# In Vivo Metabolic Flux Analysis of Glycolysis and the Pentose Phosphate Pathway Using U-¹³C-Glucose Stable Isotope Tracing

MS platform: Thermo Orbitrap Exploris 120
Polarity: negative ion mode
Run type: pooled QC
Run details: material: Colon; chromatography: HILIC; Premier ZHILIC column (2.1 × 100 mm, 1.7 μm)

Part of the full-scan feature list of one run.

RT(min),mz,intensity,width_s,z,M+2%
4.28,167.044,1.4e5,2,-,-
4.28,242.076,1.4e5,2,-,-
4.28,260.002,1.2e5,3,-,-
4.28,203.020,1.2e5,2,-,-
4.28,253.002,1.1e5,5,-,-
4.28,194.939,3.8e4,1,-,-
4.28,197.055,3.8e4,2,-,-
4.29,238.929,1.0e5,5,-,-
4.29,395.115,7.7e4,6,-,-
4.29,216.981,3.6e4,5,-,-
4.29,272.955,3.2e4,2,-,-
4.30,329.087,1.4e5,3,-,-
4.30,211.001,8.5e4,3,-,-
4.30,319.047,6.7e4,3,-,-
4.31,201.071,2.9e5,4,-,-
4.31,163.025,8.4e4,4,-,-
4.31,363.074,7.8e4,4,-,-
4.31,371.083,5.1e4,2,-,-
4.31,152.996,2.6e5,2,-,-
4.31,351.057,1.3e5,3,-,-
4.31,379.069,5.9e4,3,-,-
4.32,157.014,1.9e5,3,-,-
4.32,174.017,1.5e5,7,-,-
4.32,372.031,1.4e5,3,-,-
4.32,375.002,1.4e5,2,-,-
4.32,189.004,6.7e4,5,-,-
4.33,395.020,2.1e5,3,-,-
4.33,161.022,1.9e5,1,-,-
4.33,160.038,1.6e5,2,-,-
4.33,305.045,7.3e4,4,-,-
4.33,305.249,6.0e4,35,-,-
4.33,327.086,5.8e4,4,-,-
4.33,231.069,4.8e4,3,-,-
4.33,284.268,4.4e4,35,-,-
4.33,322.021,3.8e4,2,-,-
4.35,260.002,1.3e5,3,-,-
4.35,190.036,2.8e4,3,-,-
4.35,226.996,2.1e5,2,-,-
4.35,249.047,1.4e5,3,-,-
4.35,290.945,1.4e5,2,-,-
